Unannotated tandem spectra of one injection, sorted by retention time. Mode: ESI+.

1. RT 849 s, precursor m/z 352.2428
| m/z | rel. int. |
|---|---|
| 117.086 | 8 |
| 137.101 | 72 |
| 138.104 | 12 |
| 154.116 | 9 |
| 164.868 | 6 |
| 170.005 | 6 |
| 180.096 | 6 |
| 194.110 | 30 |
| 206.111 | 10 |
| 210.105 | 9 |
| 222.106 | 12 |
| 234.106 | 11 |
| 236.121 | 27 |
| 248.123 | 20 |
| 276.155 | 8 |
| 279.226 | 15 |
| 304.185 | 7 |
| 310.308 | 12 |
| 310.343 | 6 |
| 324.324 | 12 |
| 339.183 | 9 |
| 340.190 | 27 |
| 341.194 | 7 |
| 349.181 | 100 |
| 349.244 | 8 |
| 350.185 | 19 |
| 350.228 | 30 |
| 352.243 | 30 |

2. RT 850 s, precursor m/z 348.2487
| m/z | rel. int. |
|---|---|
| 129.875 | 5 |
| 137.101 | 64 |
| 173.866 | 7 |
| 194.111 | 9 |
| 199.867 | 8 |
| 201.865 | 11 |
| 206.111 | 8 |
| 215.862 | 13 |
| 216.862 | 27 |
| 217.856 | 100 |
| 218.857 | 10 |
| 219.855 | 14 |
| 222.106 | 5 |
| 234.106 | 7 |
| 234.872 | 7 |
| 235.867 | 27 |
| 236.122 | 14 |
| 246.143 | 5 |
| 248.122 | 9 |
| 253.880 | 6 |
| 262.138 | 5 |
| 263.863 | 8 |
| 276.154 | 5 |
| 283.260 | 8 |
| 290.169 | 5 |
| 304.185 | 6 |
| 345.227 | 5 |
| 346.344 | 7 |

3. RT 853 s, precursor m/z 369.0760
| m/z | rel. int. |
|---|---|
| 123.086 | 3 |
| 137.101 | 85 |
| 138.105 | 5 |
| 153.097 | 9 |
| 162.985 | 5 |
| 170.005 | 4 |
| 194.111 | 6 |
| 210.104 | 4 |
| 244.881 | 3 |
| 254.866 | 4 |
| 256.261 | 6 |
| 257.262 | 3 |
| 268.261 | 12 |
| 269.262 | 3 |
| 272.877 | 3 |
| 280.149 | 8 |
| 282.274 | 3 |
| 283.260 | 28 |
| 284.263 | 3 |
| 294.163 | 3 |
| 308.292 | 9 |
| 320.254 | 23 |
| 321.257 | 6 |
| 322.197 | 3 |
| 324.324 | 100 |
| 325.327 | 26 |
| 366.223 | 4 |
| 366.260 | 4 |

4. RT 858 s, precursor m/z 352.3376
| m/z | rel. int. |
|---|---|
| 137.100 | 16 |
| 147.077 | 9 |
| 155.991 | 9 |
| 164.867 | 36 |
| 165.866 | 11 |
| 168.862 | 17 |
| 190.866 | 9 |
| 194.111 | 13 |
| 199.868 | 13 |
| 202.867 | 10 |
| 203.860 | 25 |
| 210.874 | 32 |
| 214.867 | 9 |
| 218.862 | 18 |
| 221.849 | 11 |
| 226.868 | 11 |
| 236.121 | 17 |
| 239.863 | 11 |
| 254.865 | 100 |
| 255.866 | 20 |
| 256.865 | 9 |
| 258.859 | 13 |
| 272.875 | 32 |
| 273.877 | 12 |
| 290.885 | 10 |
| 349.182 | 41 |
| 350.186 | 13 |
| 350.230 | 26 |

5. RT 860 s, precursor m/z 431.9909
| m/z | rel. int. |
|---|---|
| 137.101 | 6 |
| 177.107 | 8 |
| 221.133 | 5 |
| 233.172 | 100 |
| 234.175 | 18 |
| 269.150 | 14 |
| 271.149 | 6 |
| 308.164 | 7 |
| 310.157 | 7 |
| 311.292 | 5 |
| 321.892 | 9 |
| 336.192 | 6 |
| 351.183 | 6 |
| 369.965 | 8 |
| 375.793 | 6 |
| 387.199 | 7 |
| 388.167 | 8 |
| 388.727 | 6 |
| 390.727 | 10 |
| 392.815 | 20 |
| 410.824 | 9 |
| 415.253 | 44 |
| 416.255 | 6 |
| 429.319 | 30 |
| 429.994 | 75 |
| 430.326 | 9 |
| 430.385 | 9 |
| 431.991 | 99 |

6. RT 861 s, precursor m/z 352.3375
| m/z | rel. int. |
|---|---|
| 133.924 | 17 |
| 137.101 | 23 |
| 149.934 | 18 |
| 164.869 | 19 |
| 172.857 | 47 |
| 172.950 | 18 |
| 183.995 | 17 |
| 184.857 | 18 |
| 185.888 | 24 |
| 190.867 | 32 |
| 200.863 | 52 |
| 202.861 | 18 |
| 203.861 | 44 |
| 217.855 | 21 |
| 218.862 | 28 |
| 236.871 | 18 |
| 239.863 | 25 |
| 244.787 | 22 |
| 247.203 | 18 |
| 254.865 | 100 |
| 258.861 | 18 |
| 272.875 | 60 |
| 273.875 | 19 |
| 278.245 | 18 |
| 295.269 | 21 |
| 299.782 | 17 |
| 349.182 | 45 |
| 350.184 | 22 |

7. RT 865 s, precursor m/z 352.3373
| m/z | rel. int. |
|---|---|
| 137.102 | 24 |
| 154.117 | 24 |
| 154.996 | 18 |
| 172.856 | 100 |
| 185.888 | 43 |
| 190.867 | 37 |
| 191.868 | 18 |
| 201.858 | 26 |
| 202.867 | 28 |
| 203.861 | 35 |
| 204.828 | 40 |
| 215.858 | 20 |
| 221.870 | 19 |
| 226.892 | 20 |
| 230.865 | 18 |
| 230.887 | 25 |
| 232.768 | 23 |
| 246.856 | 21 |
| 247.861 | 25 |
| 249.862 | 18 |
| 254.864 | 39 |
| 256.867 | 21 |
| 258.828 | 18 |
| 290.798 | 25 |
| 293.203 | 19 |
| 299.783 | 22 |
| 349.182 | 37 |
| 350.223 | 19 |

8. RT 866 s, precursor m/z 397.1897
| m/z | rel. int. |
|---|---|
| 140.023 | 41 |
| 141.954 | 100 |
| 154.997 | 37 |
| 158.147 | 38 |
| 169.012 | 51 |
| 169.997 | 90 |
| 173.863 | 42 |
| 184.012 | 50 |
| 190.866 | 45 |
| 199.019 | 40 |
| 217.854 | 35 |
| 218.861 | 57 |
| 224.828 | 40 |
| 229.853 | 44 |
| 230.864 | 46 |
| 231.861 | 41 |
| 244.792 | 48 |
| 253.994 | 58 |
| 254.842 | 37 |
| 258.857 | 44 |
| 276.869 | 36 |
| 283.260 | 54 |
| 295.270 | 59 |
| 296.290 | 61 |
| 306.756 | 36 |
| 308.753 | 48 |
| 311.291 | 63 |
| 314.772 | 57 |

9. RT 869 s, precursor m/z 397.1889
| m/z | rel. int. |
|---|---|
| 141.952 | 53 |
| 141.966 | 40 |
| 149.934 | 39 |
| 155.982 | 48 |
| 156.974 | 31 |
| 169.014 | 50 |
| 169.997 | 100 |
| 172.856 | 43 |
| 175.000 | 37 |
| 184.978 | 31 |
| 190.867 | 67 |
| 200.863 | 38 |
| 204.860 | 31 |
| 214.869 | 35 |
| 214.889 | 30 |
| 224.829 | 61 |
| 229.856 | 44 |
| 231.893 | 33 |
| 242.842 | 32 |
| 253.995 | 92 |
| 295.272 | 36 |
| 296.290 | 40 |
| 296.762 | 32 |
| 306.764 | 38 |
| 308.760 | 31 |
| 332.801 | 29 |
| 338.232 | 37 |
| 354.185 | 30 |

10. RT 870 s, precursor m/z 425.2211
| m/z | rel. int. |
|---|---|
| 131.924 | 48 |
| 137.101 | 100 |
| 141.966 | 57 |
| 149.935 | 44 |
| 159.963 | 66 |
| 168.052 | 42 |
| 172.855 | 37 |
| 174.873 | 35 |
| 184.014 | 89 |
| 190.867 | 34 |
| 197.043 | 41 |
| 200.863 | 34 |
| 201.861 | 31 |
| 212.044 | 37 |
| 217.854 | 30 |
| 224.033 | 44 |
| 224.118 | 31 |
| 233.172 | 49 |
| 240.027 | 48 |
| 258.823 | 40 |
| 260.879 | 30 |
| 262.796 | 36 |
| 275.887 | 38 |
| 276.867 | 33 |
| 278.807 | 33 |
| 280.829 | 41 |
| 311.165 | 41 |
| 312.800 | 32 |

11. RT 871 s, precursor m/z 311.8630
| m/z | rel. int. |
|---|---|
| 185.888 | 26 |
| 224.829 | 30 |
| 226.826 | 33 |
| 227.830 | 25 |
| 232.767 | 39 |
| 238.825 | 26 |
| 239.861 | 22 |
| 247.202 | 24 |
| 248.831 | 42 |
| 254.864 | 33 |
| 265.858 | 62 |
| 267.853 | 35 |
| 268.906 | 26 |
| 272.876 | 31 |
| 273.795 | 39 |
| 275.196 | 47 |
| 277.213 | 100 |
| 279.229 | 56 |
| 280.232 | 24 |
| 283.868 | 60 |
| 285.863 | 41 |
| 292.224 | 23 |
| 293.209 | 59 |
| 293.860 | 23 |
| 295.223 | 56 |
| 309.128 | 29 |
| 310.306 | 31 |
| 311.863 | 35 |

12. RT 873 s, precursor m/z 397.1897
| m/z | rel. int. |
|---|---|
| 150.022 | 30 |
| 158.955 | 29 |
| 169.997 | 100 |
| 183.029 | 35 |
| 184.015 | 51 |
| 188.008 | 35 |
| 195.117 | 43 |
| 198.029 | 38 |
| 218.862 | 34 |
| 224.119 | 48 |
| 226.062 | 33 |
| 240.076 | 44 |
| 253.995 | 56 |
| 254.095 | 38 |
| 266.028 | 31 |
| 268.108 | 37 |
| 278.020 | 39 |
| 283.825 | 32 |
| 295.271 | 33 |
| 309.878 | 32 |
| 310.159 | 56 |
| 311.163 | 44 |
| 311.935 | 30 |
| 319.775 | 44 |
| 320.113 | 29 |
| 333.171 | 36 |
| 335.187 | 99 |
| 356.065 | 29 |

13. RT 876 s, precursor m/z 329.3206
| m/z | rel. int. |
|---|---|
| 172.126 | 16 |
| 243.804 | 23 |
| 244.793 | 100 |
| 245.221 | 22 |
| 245.801 | 39 |
| 246.788 | 18 |
| 246.858 | 56 |
| 247.799 | 21 |
| 248.853 | 30 |
| 254.866 | 15 |
| 262.804 | 52 |
| 263.234 | 31 |
| 263.813 | 16 |
| 264.871 | 16 |
| 266.866 | 21 |
| 272.875 | 22 |
| 275.196 | 14 |
| 277.213 | 39 |
| 280.262 | 28 |
| 280.813 | 22 |
| 284.831 | 31 |
| 285.276 | 27 |
| 285.820 | 47 |
| 286.827 | 24 |
| 287.043 | 24 |
| 291.192 | 14 |
| 294.240 | 22 |
| 303.829 | 29 |

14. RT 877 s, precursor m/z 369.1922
| m/z | rel. int. |
|---|---|
| 198.029 | 38 |
| 212.044 | 29 |
| 215.972 | 53 |
| 226.060 | 51 |
| 227.123 | 100 |
| 248.856 | 31 |
| 253.995 | 72 |
| 254.091 | 61 |
| 255.829 | 27 |
| 260.876 | 36 |
| 265.855 | 36 |
| 268.260 | 62 |
| 281.870 | 24 |
| 282.861 | 54 |
| 289.859 | 25 |
| 293.900 | 31 |
| 300.844 | 26 |
| 311.862 | 51 |
| 313.861 | 24 |
| 328.071 | 31 |
| 328.856 | 33 |
| 329.805 | 49 |
| 330.848 | 27 |
| 345.821 | 43 |
| 347.818 | 42 |
| 348.820 | 45 |
| 366.262 | 31 |
| 369.197 | 25 |

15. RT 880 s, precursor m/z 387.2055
| m/z | rel. int. |
|---|---|
| 133.921 | 34 |
| 149.017 | 100 |
| 152.077 | 29 |
| 172.854 | 42 |
| 173.980 | 31 |
| 185.889 | 29 |
| 190.868 | 30 |
| 195.952 | 38 |
| 196.013 | 34 |
| 207.977 | 32 |
| 213.875 | 35 |
| 214.969 | 32 |
| 220.854 | 32 |
| 229.878 | 30 |
| 231.015 | 30 |
| 244.785 | 55 |
| 245.854 | 32 |
| 255.828 | 34 |
| 271.829 | 35 |
| 279.032 | 42 |
| 285.049 | 35 |
| 286.819 | 32 |
| 293.050 | 41 |
| 303.830 | 36 |
| 304.033 | 30 |
| 315.134 | 29 |
| 319.052 | 33 |
| 322.788 | 29 |

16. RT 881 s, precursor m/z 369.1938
| m/z | rel. int. |
|---|---|
| 141.965 | 50 |
| 172.855 | 100 |
| 174.945 | 49 |
| 185.889 | 98 |
| 191.831 | 43 |
| 201.859 | 45 |
| 202.953 | 67 |
| 203.899 | 38 |
| 206.940 | 42 |
| 207.979 | 42 |
| 210.005 | 94 |
| 212.121 | 38 |
| 214.870 | 70 |
| 217.857 | 51 |
| 220.951 | 40 |
| 226.843 | 40 |
| 227.783 | 56 |
| 227.832 | 47 |
| 228.841 | 40 |
| 235.829 | 45 |
| 244.789 | 55 |
| 248.853 | 42 |
| 253.994 | 100 |
| 255.866 | 40 |
| 262.859 | 50 |
| 266.995 | 45 |
| 295.836 | 39 |
| 306.758 | 38 |

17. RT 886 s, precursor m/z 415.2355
| m/z | rel. int. |
|---|---|
| 159.963 | 41 |
| 183.096 | 30 |
| 214.052 | 28 |
| 227.055 | 26 |
| 246.860 | 34 |
| 271.152 | 100 |
| 272.154 | 28 |
| 280.861 | 25 |
| 288.854 | 24 |
| 302.899 | 24 |
| 303.831 | 33 |
| 310.157 | 45 |
| 312.173 | 43 |
| 319.279 | 27 |
| 336.175 | 33 |
| 338.188 | 37 |
| 359.848 | 35 |
| 369.191 | 53 |
| 370.197 | 50 |
| 372.169 | 25 |
| 372.203 | 28 |
| 373.192 | 25 |
| 374.975 | 25 |
| 388.207 | 28 |
| 389.206 | 30 |
| 396.267 | 27 |
| 397.292 | 29 |
| 413.264 | 46 |

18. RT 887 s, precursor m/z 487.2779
| m/z | rel. int. |
|---|---|
| 233.171 | 57 |
| 233.985 | 71 |
| 272.051 | 49 |
| 310.157 | 55 |
| 311.862 | 51 |
| 318.789 | 79 |
| 338.186 | 89 |
| 339.192 | 46 |
| 357.732 | 58 |
| 361.725 | 70 |
| 377.754 | 51 |
| 386.768 | 47 |
| 397.227 | 53 |
| 398.760 | 67 |
| 399.830 | 47 |
| 406.145 | 89 |
| 408.143 | 47 |
| 408.715 | 53 |
| 408.752 | 53 |
| 411.753 | 48 |
| 413.803 | 47 |
| 415.233 | 53 |
| 416.769 | 56 |
| 418.768 | 52 |
| 423.992 | 59 |
| 429.761 | 53 |
| 443.235 | 100 |
| 444.250 | 89 |

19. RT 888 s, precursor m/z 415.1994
| m/z | rel. int. |
|---|---|
| 113.956 | 48 |
| 136.056 | 43 |
| 141.962 | 88 |
| 154.997 | 59 |
| 160.984 | 46 |
| 172.856 | 100 |
| 190.868 | 47 |
| 196.013 | 43 |
| 196.084 | 44 |
| 199.792 | 43 |
| 205.857 | 42 |
| 219.046 | 42 |
| 226.060 | 63 |
| 227.900 | 50 |
| 228.030 | 50 |
| 229.867 | 56 |
| 235.993 | 48 |
| 242.048 | 46 |
| 253.998 | 56 |
| 269.872 | 47 |
| 270.796 | 44 |
| 295.191 | 47 |
| 306.887 | 44 |
| 315.817 | 43 |
| 333.937 | 46 |
| 335.800 | 45 |
| 355.794 | 49 |
| 372.173 | 45 |

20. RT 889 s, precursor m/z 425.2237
| m/z | rel. int. |
|---|---|
| 133.043 | 9 |
| 212.046 | 11 |
| 239.144 | 18 |
| 266.165 | 22 |
| 282.276 | 12 |
| 294.196 | 14 |
| 295.198 | 9 |
| 310.156 | 100 |
| 311.158 | 10 |
| 335.186 | 15 |
| 336.172 | 19 |
| 338.187 | 29 |
| 339.190 | 17 |
| 340.802 | 12 |
| 341.195 | 16 |
| 345.867 | 8 |
| 346.132 | 21 |
| 364.147 | 12 |
| 369.193 | 53 |
| 383.172 | 11 |
| 387.160 | 25 |
| 387.205 | 19 |
| 388.173 | 9 |
| 389.161 | 12 |
| 405.171 | 32 |
| 405.215 | 18 |
| 406.173 | 10 |
| 423.184 | 10 |

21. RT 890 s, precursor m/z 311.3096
| m/z | rel. int. |
|---|---|
| 162.828 | 21 |
| 164.867 | 39 |
| 167.913 | 23 |
| 168.863 | 46 |
| 169.861 | 30 |
| 172.855 | 23 |
| 180.839 | 29 |
| 182.836 | 38 |
| 184.857 | 43 |
| 185.889 | 100 |
| 190.836 | 38 |
| 192.830 | 20 |
| 200.847 | 25 |
| 202.868 | 25 |
| 203.899 | 42 |
| 204.863 | 25 |
| 213.895 | 43 |
| 221.910 | 24 |
| 224.832 | 25 |
| 225.806 | 35 |
| 230.773 | 22 |
| 232.767 | 37 |
| 237.875 | 25 |
| 238.873 | 34 |
| 241.879 | 28 |
| 250.779 | 19 |
| 256.259 | 22 |
| 270.273 | 21 |

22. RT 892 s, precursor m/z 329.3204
| m/z | rel. int. |
|---|---|
| 162.828 | 78 |
| 164.826 | 38 |
| 166.895 | 29 |
| 168.862 | 27 |
| 172.857 | 100 |
| 180.837 | 28 |
| 185.889 | 28 |
| 189.860 | 21 |
| 190.833 | 41 |
| 192.832 | 31 |
| 197.796 | 22 |
| 200.861 | 73 |
| 201.860 | 44 |
| 202.867 | 40 |
| 203.899 | 38 |
| 209.826 | 22 |
| 218.862 | 24 |
| 225.803 | 26 |
| 225.853 | 22 |
| 227.196 | 26 |
| 227.836 | 28 |
| 235.832 | 42 |
| 244.794 | 30 |
| 245.888 | 32 |
| 254.865 | 29 |
| 262.804 | 36 |
| 270.275 | 25 |
| 277.836 | 28 |

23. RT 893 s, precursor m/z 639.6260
| m/z | rel. int. |
|---|---|
| 133.043 | 2 |
| 171.151 | 2 |
| 311.309 | 6 |
| 312.313 | 3 |
| 329.322 | 8 |
| 331.324 | 2 |
| 371.316 | 2 |
| 387.309 | 2 |
| 418.769 | 2 |
| 428.799 | 2 |
| 453.781 | 2 |
| 457.733 | 2 |
| 507.318 | 5 |
| 507.677 | 2 |
| 508.322 | 3 |
| 509.316 | 3 |
| 537.794 | 2 |
| 544.266 | 2 |
| 552.168 | 2 |
| 554.703 | 2 |
| 579.132 | 2 |
| 598.959 | 2 |
| 605.428 | 13 |
| 606.431 | 4 |
| 607.430 | 2 |
| 613.436 | 2 |
| 615.509 | 2 |
| 639.629 | 100 |

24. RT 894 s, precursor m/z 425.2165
| m/z | rel. int. |
|---|---|
| 141.953 | 33 |
| 169.997 | 34 |
| 184.012 | 25 |
| 190.953 | 11 |
| 191.959 | 12 |
| 198.029 | 20 |
| 211.139 | 15 |
| 213.044 | 11 |
| 233.172 | 19 |
| 240.077 | 21 |
| 254.093 | 19 |
| 268.108 | 16 |
| 282.124 | 12 |
| 282.276 | 14 |
| 308.144 | 16 |
| 310.156 | 100 |
| 311.159 | 29 |
| 311.866 | 13 |
| 313.200 | 13 |
| 326.851 | 11 |
| 327.757 | 13 |
| 335.192 | 11 |
| 343.731 | 16 |
| 346.846 | 14 |
| 347.200 | 12 |
| 369.195 | 30 |
| 387.157 | 14 |
| 387.204 | 21 |

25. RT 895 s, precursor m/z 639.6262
| m/z | rel. int. |
|---|---|
| 133.044 | 2 |
| 135.040 | 2 |
| 310.156 | 3 |
| 311.310 | 8 |
| 312.312 | 3 |
| 313.305 | 2 |
| 329.321 | 10 |
| 331.301 | 2 |
| 371.312 | 3 |
| 387.308 | 2 |
| 462.965 | 2 |
| 478.234 | 2 |
| 507.318 | 7 |
| 508.321 | 2 |
| 515.680 | 2 |
| 525.328 | 2 |
| 552.814 | 2 |
| 553.702 | 2 |
| 562.030 | 2 |
| 574.790 | 2 |
| 580.590 | 2 |
| 583.626 | 2 |
| 598.967 | 2 |
| 605.427 | 8 |
| 606.428 | 5 |
| 617.417 | 2 |
| 621.225 | 2 |
| 639.629 | 100 |

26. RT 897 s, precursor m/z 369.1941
| m/z | rel. int. |
|---|---|
| 130.957 | 62 |
| 141.965 | 78 |
| 154.998 | 56 |
| 168.989 | 52 |
| 169.012 | 45 |
| 169.119 | 44 |
| 192.956 | 63 |
| 196.882 | 49 |
| 201.904 | 52 |
| 207.824 | 87 |
| 210.005 | 100 |
| 212.042 | 50 |
| 212.954 | 56 |
| 215.904 | 48 |
| 219.847 | 58 |
| 227.783 | 54 |
| 227.911 | 46 |
| 228.018 | 50 |
| 234.811 | 55 |
| 244.791 | 58 |
| 247.888 | 53 |
| 252.983 | 46 |
| 253.997 | 47 |
| 256.258 | 93 |
| 262.033 | 63 |
| 262.798 | 80 |
| 264.053 | 92 |
| 291.861 | 59 |

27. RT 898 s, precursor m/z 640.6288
| m/z | rel. int. |
|---|---|
| 133.044 | 4 |
| 311.309 | 14 |
| 312.312 | 3 |
| 329.321 | 19 |
| 330.326 | 4 |
| 365.449 | 3 |
| 371.314 | 5 |
| 382.909 | 3 |
| 383.955 | 3 |
| 387.310 | 4 |
| 405.318 | 3 |
| 406.326 | 4 |
| 447.804 | 3 |
| 467.802 | 4 |
| 471.801 | 4 |
| 507.317 | 6 |
| 508.320 | 10 |
| 509.322 | 4 |
| 516.978 | 3 |
| 576.719 | 3 |
| 596.447 | 3 |
| 598.163 | 3 |
| 598.668 | 3 |
| 605.429 | 14 |
| 606.430 | 16 |
| 607.429 | 3 |
| 623.441 | 3 |
| 640.632 | 100 |

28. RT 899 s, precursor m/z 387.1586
| m/z | rel. int. |
|---|---|
| 129.048 | 23 |
| 147.059 | 24 |
| 149.017 | 100 |
| 167.028 | 78 |
| 195.117 | 16 |
| 230.042 | 19 |
| 238.894 | 15 |
| 241.177 | 19 |
| 259.186 | 33 |
| 271.086 | 18 |
| 273.845 | 21 |
| 275.006 | 27 |
| 281.049 | 16 |
| 282.276 | 16 |
| 288.994 | 19 |
| 302.801 | 20 |
| 310.159 | 34 |
| 324.877 | 17 |
| 329.874 | 16 |
| 330.874 | 17 |
| 343.847 | 19 |
| 347.814 | 27 |
| 348.036 | 21 |
| 348.781 | 16 |
| 349.849 | 22 |
| 368.091 | 17 |
| 369.194 | 17 |
| 371.225 | 22 |

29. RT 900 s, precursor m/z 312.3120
| m/z | rel. int. |
|---|---|
| 176.102 | 27 |
| 185.889 | 41 |
| 224.827 | 69 |
| 224.957 | 25 |
| 225.041 | 40 |
| 229.878 | 31 |
| 230.888 | 25 |
| 232.766 | 33 |
| 248.834 | 32 |
| 248.885 | 25 |
| 254.246 | 38 |
| 254.864 | 67 |
| 256.259 | 100 |
| 258.857 | 28 |
| 265.855 | 92 |
| 266.842 | 36 |
| 267.853 | 52 |
| 268.258 | 26 |
| 268.904 | 29 |
| 269.853 | 32 |
| 272.877 | 30 |
| 273.801 | 31 |
| 275.196 | 35 |
| 277.212 | 58 |
| 279.229 | 41 |
| 280.833 | 27 |
| 283.867 | 75 |
| 293.860 | 46 |

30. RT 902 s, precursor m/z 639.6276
| m/z | rel. int. |
|---|---|
| 133.043 | 3 |
| 201.071 | 2 |
| 209.127 | 2 |
| 311.311 | 5 |
| 312.310 | 3 |
| 329.320 | 9 |
| 330.325 | 4 |
| 331.298 | 2 |
| 338.186 | 2 |
| 355.803 | 2 |
| 371.314 | 3 |
| 388.310 | 2 |
| 405.318 | 3 |
| 423.020 | 2 |
| 474.651 | 2 |
| 487.756 | 2 |
| 507.318 | 9 |
| 508.318 | 4 |
| 509.317 | 3 |
| 510.316 | 2 |
| 554.136 | 2 |
| 587.207 | 2 |
| 605.426 | 6 |
| 606.428 | 5 |
| 607.434 | 2 |
| 608.432 | 3 |
| 623.437 | 2 |
| 639.630 | 100 |

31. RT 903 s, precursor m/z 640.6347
| m/z | rel. int. |
|---|---|
| 144.132 | 3 |
| 149.038 | 5 |
| 178.116 | 3 |
| 282.278 | 3 |
| 298.993 | 3 |
| 311.310 | 17 |
| 329.319 | 19 |
| 330.323 | 6 |
| 371.311 | 7 |
| 387.826 | 3 |
| 391.301 | 4 |
| 404.345 | 4 |
| 458.711 | 4 |
| 478.761 | 3 |
| 489.710 | 3 |
| 507.318 | 11 |
| 508.317 | 5 |
| 528.594 | 3 |
| 555.659 | 4 |
| 560.006 | 4 |
| 560.640 | 3 |
| 582.843 | 3 |
| 600.674 | 4 |
| 602.171 | 3 |
| 605.427 | 17 |
| 606.431 | 10 |
| 607.430 | 6 |
| 640.632 | 100 |

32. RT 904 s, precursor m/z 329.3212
| m/z | rel. int. |
|---|---|
| 174.988 | 32 |
| 183.096 | 30 |
| 197.045 | 16 |
| 238.891 | 19 |
| 242.111 | 15 |
| 243.802 | 17 |
| 244.794 | 67 |
| 245.801 | 37 |
| 246.791 | 21 |
| 246.857 | 32 |
| 247.798 | 15 |
| 248.854 | 33 |
| 250.995 | 16 |
| 254.866 | 28 |
| 261.813 | 16 |
| 262.803 | 38 |
| 263.813 | 17 |
| 266.864 | 15 |
| 267.265 | 20 |
| 270.274 | 21 |
| 272.878 | 34 |
| 284.828 | 17 |
| 285.276 | 100 |
| 285.820 | 24 |
| 286.829 | 29 |
| 288.827 | 19 |
| 311.311 | 29 |
| 329.322 | 18 |

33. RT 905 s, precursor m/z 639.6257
| m/z | rel. int. |
|---|---|
| 149.127 | 1 |
| 229.059 | 1 |
| 311.309 | 9 |
| 312.312 | 2 |
| 329.322 | 8 |
| 330.323 | 3 |
| 367.853 | 1 |
| 369.785 | 1 |
| 371.314 | 3 |
| 387.307 | 2 |
| 405.318 | 2 |
| 407.312 | 1 |
| 507.317 | 8 |
| 508.320 | 1 |
| 509.599 | 1 |
| 517.705 | 1 |
| 519.679 | 2 |
| 546.995 | 1 |
| 555.192 | 1 |
| 562.039 | 1 |
| 597.701 | 1 |
| 603.835 | 1 |
| 605.429 | 5 |
| 606.431 | 3 |
| 618.980 | 1 |
| 620.970 | 1 |
| 623.434 | 2 |
| 639.630 | 100 |

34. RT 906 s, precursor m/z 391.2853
| m/z | rel. int. |
|---|---|
| 129.049 | 19 |
| 149.017 | 100 |
| 167.027 | 14 |
| 169.997 | 11 |
| 195.120 | 15 |
| 210.047 | 9 |
| 211.140 | 20 |
| 227.196 | 10 |
| 240.076 | 12 |
| 240.823 | 15 |
| 256.072 | 10 |
| 256.837 | 10 |
| 263.866 | 11 |
| 274.934 | 10 |
| 287.809 | 10 |
| 291.868 | 10 |
| 294.049 | 9 |
| 297.000 | 10 |
| 310.854 | 9 |
| 311.164 | 50 |
| 311.940 | 11 |
| 312.841 | 11 |
| 329.075 | 11 |
| 329.174 | 19 |
| 329.876 | 10 |
| 331.092 | 9 |
| 351.196 | 15 |
| 354.016 | 9 |

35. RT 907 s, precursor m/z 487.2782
| m/z | rel. int. |
|---|---|
| 191.974 | 38 |
| 215.973 | 46 |
| 239.232 | 37 |
| 248.927 | 34 |
| 276.863 | 34 |
| 309.148 | 49 |
| 310.156 | 71 |
| 313.880 | 38 |
| 319.789 | 50 |
| 335.162 | 34 |
| 338.186 | 72 |
| 369.190 | 34 |
| 369.743 | 38 |
| 371.162 | 36 |
| 371.795 | 41 |
| 379.988 | 34 |
| 381.077 | 42 |
| 382.786 | 42 |
| 387.161 | 37 |
| 397.225 | 37 |
| 409.753 | 38 |
| 425.162 | 37 |
| 440.787 | 46 |
| 443.230 | 74 |
| 444.250 | 100 |
| 445.248 | 56 |
| 462.247 | 69 |
| 463.247 | 42 |

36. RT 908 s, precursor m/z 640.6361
| m/z | rel. int. |
|---|---|
| 133.042 | 4 |
| 149.038 | 3 |
| 150.038 | 3 |
| 211.138 | 3 |
| 247.059 | 3 |
| 256.262 | 3 |
| 311.310 | 14 |
| 329.322 | 10 |
| 330.323 | 6 |
| 371.315 | 5 |
| 403.339 | 5 |
| 405.321 | 5 |
| 454.742 | 2 |
| 498.797 | 3 |
| 507.315 | 10 |
| 508.322 | 5 |
| 509.312 | 5 |
| 552.790 | 3 |
| 554.763 | 3 |
| 581.640 | 3 |
| 581.766 | 3 |
| 582.672 | 3 |
| 596.051 | 3 |
| 597.876 | 3 |
| 605.429 | 11 |
| 606.431 | 5 |
| 607.420 | 3 |
| 640.632 | 100 |

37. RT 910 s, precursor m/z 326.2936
| m/z | rel. int. |
|---|---|
| 174.986 | 28 |
| 183.095 | 14 |
| 194.932 | 12 |
| 227.019 | 19 |
| 242.796 | 42 |
| 243.802 | 17 |
| 244.793 | 47 |
| 245.803 | 14 |
| 246.791 | 14 |
| 246.856 | 21 |
| 247.237 | 13 |
| 247.800 | 15 |
| 250.996 | 14 |
| 258.857 | 15 |
| 260.807 | 21 |
| 262.804 | 28 |
| 263.812 | 12 |
| 264.869 | 12 |
| 266.866 | 18 |
| 279.091 | 38 |
| 282.277 | 16 |
| 283.823 | 36 |
| 284.831 | 16 |
| 285.275 | 100 |
| 285.823 | 35 |
| 286.828 | 13 |
| 301.832 | 25 |
| 326.296 | 20 |

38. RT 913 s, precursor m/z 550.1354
| m/z | rel. int. |
|---|---|
| 181.937 | 50 |
| 194.079 | 47 |
| 225.041 | 75 |
| 249.859 | 54 |
| 278.989 | 53 |
| 292.010 | 57 |
| 324.770 | 49 |
| 327.160 | 56 |
| 332.854 | 50 |
| 333.846 | 50 |
| 355.069 | 88 |
| 368.406 | 52 |
| 372.173 | 60 |
| 377.950 | 53 |
| 406.856 | 66 |
| 418.806 | 62 |
| 434.846 | 67 |
| 435.772 | 51 |
| 437.692 | 50 |
| 446.796 | 63 |
| 452.108 | 53 |
| 453.785 | 53 |
| 460.084 | 67 |
| 462.749 | 62 |
| 466.073 | 100 |
| 491.092 | 63 |
| 512.077 | 96 |
| 516.150 | 60 |

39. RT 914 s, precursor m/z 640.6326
| m/z | rel. int. |
|---|---|
| 311.311 | 15 |
| 312.312 | 6 |
| 329.321 | 16 |
| 330.321 | 5 |
| 331.305 | 3 |
| 371.316 | 6 |
| 387.318 | 2 |
| 405.317 | 4 |
| 416.806 | 2 |
| 476.804 | 2 |
| 479.867 | 3 |
| 490.813 | 3 |
| 507.319 | 7 |
| 508.318 | 4 |
| 522.063 | 2 |
| 525.342 | 3 |
| 552.807 | 2 |
| 563.545 | 3 |
| 581.150 | 3 |
| 596.166 | 3 |
| 599.966 | 3 |
| 603.031 | 2 |
| 605.425 | 14 |
| 606.431 | 8 |
| 607.421 | 6 |
| 620.152 | 2 |
| 623.439 | 3 |
| 640.633 | 100 |

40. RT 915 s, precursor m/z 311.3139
| m/z | rel. int. |
|---|---|
| 149.936 | 12 |
| 154.962 | 14 |
| 179.139 | 11 |
| 180.060 | 12 |
| 180.885 | 12 |
| 185.888 | 22 |
| 203.902 | 23 |
| 209.856 | 12 |
| 210.873 | 15 |
| 224.831 | 18 |
| 225.867 | 17 |
| 226.025 | 13 |
| 226.051 | 11 |
| 226.870 | 15 |
| 242.840 | 23 |
| 244.837 | 14 |
| 254.865 | 100 |
| 255.869 | 29 |
| 256.259 | 66 |
| 261.220 | 15 |
| 265.857 | 32 |
| 267.073 | 15 |
| 271.863 | 19 |
| 272.872 | 13 |
| 275.887 | 12 |
| 277.213 | 11 |
| 279.229 | 14 |
| 283.867 | 20 |

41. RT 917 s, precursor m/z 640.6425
| m/z | rel. int. |
|---|---|
| 119.028 | 18 |
| 127.088 | 9 |
| 133.043 | 11 |
| 149.038 | 22 |
| 175.148 | 11 |
| 209.010 | 9 |
| 211.142 | 12 |
| 227.212 | 10 |
| 245.225 | 15 |
| 255.246 | 14 |
| 295.276 | 9 |
| 309.149 | 11 |
| 309.292 | 12 |
| 311.310 | 100 |
| 311.862 | 9 |
| 312.312 | 18 |
| 313.319 | 12 |
| 329.321 | 56 |
| 330.327 | 9 |
| 338.188 | 10 |
| 371.315 | 10 |
| 387.314 | 12 |
| 410.718 | 9 |
| 455.077 | 10 |
| 507.317 | 10 |
| 508.324 | 9 |
| 605.429 | 12 |
| 606.431 | 13 |

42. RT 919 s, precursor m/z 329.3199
| m/z | rel. int. |
|---|---|
| 149.934 | 50 |
| 154.994 | 46 |
| 159.977 | 50 |
| 160.986 | 58 |
| 164.825 | 62 |
| 164.869 | 48 |
| 172.857 | 52 |
| 180.906 | 58 |
| 182.889 | 45 |
| 184.859 | 47 |
| 186.873 | 49 |
| 190.834 | 55 |
| 190.868 | 85 |
| 191.939 | 47 |
| 196.133 | 59 |
| 207.834 | 48 |
| 208.983 | 44 |
| 219.969 | 46 |
| 225.936 | 57 |
| 232.765 | 46 |
| 235.832 | 100 |
| 243.797 | 49 |
| 244.791 | 63 |
| 246.789 | 80 |
| 247.880 | 54 |
| 249.087 | 48 |
| 284.289 | 46 |
| 286.918 | 48 |

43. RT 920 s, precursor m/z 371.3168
| m/z | rel. int. |
|---|---|
| 141.965 | 17 |
| 155.981 | 17 |
| 165.085 | 37 |
| 169.997 | 34 |
| 174.946 | 24 |
| 192.958 | 22 |
| 195.954 | 26 |
| 198.029 | 21 |
| 202.955 | 21 |
| 215.972 | 37 |
| 226.059 | 19 |
| 227.123 | 19 |
| 248.853 | 22 |
| 253.035 | 16 |
| 253.076 | 18 |
| 253.995 | 100 |
| 255.000 | 28 |
| 257.824 | 25 |
| 264.049 | 17 |
| 266.996 | 23 |
| 267.869 | 17 |
| 268.107 | 17 |
| 268.863 | 18 |
| 289.821 | 17 |
| 309.865 | 19 |
| 313.797 | 18 |
| 327.207 | 16 |
| 368.386 | 32 |

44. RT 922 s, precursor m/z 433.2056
| m/z | rel. int. |
|---|---|
| 137.099 | 10 |
| 141.953 | 10 |
| 169.996 | 34 |
| 184.013 | 10 |
| 194.110 | 9 |
| 198.031 | 9 |
| 211.141 | 13 |
| 212.047 | 19 |
| 226.060 | 19 |
| 233.172 | 16 |
| 240.076 | 19 |
| 254.095 | 16 |
| 262.857 | 8 |
| 264.874 | 8 |
| 266.167 | 24 |
| 268.108 | 16 |
| 275.888 | 11 |
| 294.198 | 12 |
| 296.140 | 12 |
| 307.189 | 9 |
| 310.156 | 100 |
| 311.158 | 11 |
| 338.188 | 33 |
| 354.205 | 11 |
| 356.202 | 12 |
| 374.206 | 8 |
| 397.188 | 11 |
| 415.204 | 15 |

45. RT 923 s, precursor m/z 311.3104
| m/z | rel. int. |
|---|---|
| 208.130 | 24 |
| 209.857 | 27 |
| 223.845 | 27 |
| 224.827 | 27 |
| 226.174 | 24 |
| 227.831 | 28 |
| 243.874 | 32 |
| 254.246 | 25 |
| 254.865 | 42 |
| 256.260 | 66 |
| 265.857 | 61 |
| 266.836 | 24 |
| 267.857 | 22 |
| 267.976 | 21 |
| 272.875 | 100 |
| 273.853 | 21 |
| 275.199 | 22 |
| 275.269 | 23 |
| 277.212 | 44 |
| 278.002 | 20 |
| 279.229 | 82 |
| 286.915 | 22 |
| 290.884 | 35 |
| 293.861 | 37 |
| 294.239 | 42 |
| 295.858 | 21 |
| 297.276 | 22 |
| 309.126 | 20 |

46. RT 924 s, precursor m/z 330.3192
| m/z | rel. int. |
|---|---|
| 160.983 | 45 |
| 166.945 | 32 |
| 174.987 | 31 |
| 187.107 | 38 |
| 189.862 | 30 |
| 195.917 | 30 |
| 205.872 | 39 |
| 216.884 | 46 |
| 217.855 | 44 |
| 225.038 | 38 |
| 227.835 | 38 |
| 244.793 | 100 |
| 244.861 | 32 |
| 245.222 | 30 |
| 245.863 | 39 |
| 246.860 | 69 |
| 250.828 | 34 |
| 251.820 | 33 |
| 253.993 | 30 |
| 254.865 | 50 |
| 255.229 | 60 |
| 258.832 | 33 |
| 258.859 | 40 |
| 263.811 | 35 |
| 264.800 | 43 |
| 270.277 | 65 |
| 286.284 | 30 |
| 305.180 | 43 |

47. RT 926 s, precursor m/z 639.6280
| m/z | rel. int. |
|---|---|
| 119.029 | 36 |
| 133.044 | 30 |
| 135.024 | 27 |
| 137.011 | 14 |
| 139.144 | 14 |
| 153.157 | 14 |
| 187.146 | 14 |
| 189.164 | 18 |
| 211.137 | 24 |
| 217.194 | 21 |
| 241.228 | 23 |
| 255.208 | 16 |
| 255.243 | 16 |
| 282.274 | 14 |
| 283.278 | 19 |
| 284.276 | 14 |
| 310.153 | 25 |
| 311.312 | 76 |
| 312.316 | 34 |
| 313.289 | 31 |
| 329.323 | 100 |
| 330.326 | 24 |
| 338.190 | 16 |
| 441.799 | 14 |
| 447.107 | 14 |
| 450.707 | 18 |
| 605.428 | 19 |
| 639.635 | 24 |

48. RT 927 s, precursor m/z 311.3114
| m/z | rel. int. |
|---|---|
| 173.923 | 27 |
| 178.974 | 28 |
| 180.018 | 32 |
| 181.952 | 34 |
| 182.924 | 35 |
| 185.887 | 43 |
| 195.953 | 41 |
| 198.029 | 34 |
| 203.897 | 26 |
| 204.886 | 44 |
| 206.881 | 33 |
| 208.128 | 26 |
| 212.045 | 32 |
| 213.035 | 27 |
| 219.206 | 27 |
| 224.829 | 32 |
| 238.826 | 33 |
| 244.882 | 30 |
| 249.852 | 27 |
| 250.826 | 26 |
| 254.865 | 100 |
| 255.869 | 27 |
| 256.260 | 97 |
| 256.860 | 27 |
| 267.862 | 30 |
| 272.876 | 43 |
| 283.868 | 37 |
| 286.920 | 26 |

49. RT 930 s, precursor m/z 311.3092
| m/z | rel. int. |
|---|---|
| 115.934 | 49 |
| 125.969 | 54 |
| 164.102 | 40 |
| 164.825 | 38 |
| 164.868 | 66 |
| 172.865 | 42 |
| 178.994 | 36 |
| 180.016 | 37 |
| 182.835 | 37 |
| 182.954 | 58 |
| 184.857 | 90 |
| 185.887 | 100 |
| 187.107 | 60 |
| 191.855 | 58 |
| 191.982 | 38 |
| 197.795 | 46 |
| 201.863 | 70 |
| 212.864 | 66 |
| 225.037 | 56 |
| 237.876 | 46 |
| 250.898 | 43 |
| 252.983 | 39 |
| 254.850 | 40 |
| 256.259 | 90 |
| 261.329 | 53 |
| 272.875 | 51 |
| 276.225 | 44 |
| 284.266 | 40 |

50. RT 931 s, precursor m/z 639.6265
| m/z | rel. int. |
|---|---|
| 133.044 | 2 |
| 180.061 | 1 |
| 194.110 | 2 |
| 233.121 | 1 |
| 311.310 | 10 |
| 312.316 | 4 |
| 329.321 | 9 |
| 330.323 | 3 |
| 337.188 | 1 |
| 371.311 | 2 |
| 372.317 | 3 |
| 386.989 | 1 |
| 398.910 | 1 |
| 405.321 | 2 |
| 443.757 | 2 |
| 451.789 | 1 |
| 483.935 | 1 |
| 491.094 | 1 |
| 507.314 | 7 |
| 508.321 | 3 |
| 509.315 | 2 |
| 526.756 | 1 |
| 541.106 | 1 |
| 605.428 | 9 |
| 606.433 | 2 |
| 607.426 | 1 |
| 617.152 | 1 |
| 639.630 | 100 |

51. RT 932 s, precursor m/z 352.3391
| m/z | rel. int. |
|---|---|
| 127.088 | 64 |
| 136.095 | 35 |
| 145.012 | 55 |
| 157.912 | 35 |
| 166.938 | 39 |
| 172.855 | 42 |
| 173.981 | 36 |
| 181.165 | 36 |
| 184.879 | 41 |
| 190.869 | 38 |
| 197.977 | 37 |
| 210.170 | 36 |
| 227.197 | 100 |
| 233.834 | 46 |
| 243.802 | 42 |
| 243.962 | 65 |
| 245.994 | 35 |
| 248.832 | 35 |
| 249.085 | 60 |
| 249.829 | 37 |
| 249.896 | 38 |
| 253.991 | 45 |
| 256.262 | 50 |
| 267.075 | 43 |
| 269.794 | 39 |
| 269.851 | 38 |
| 280.130 | 66 |
| 322.999 | 36 |

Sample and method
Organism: Aspergillus fumigatus
MS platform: impact II
Sample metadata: medium: YPD; strain: CBS144.89
Project: Aspergillus fumigatus CBS144.89 in different media
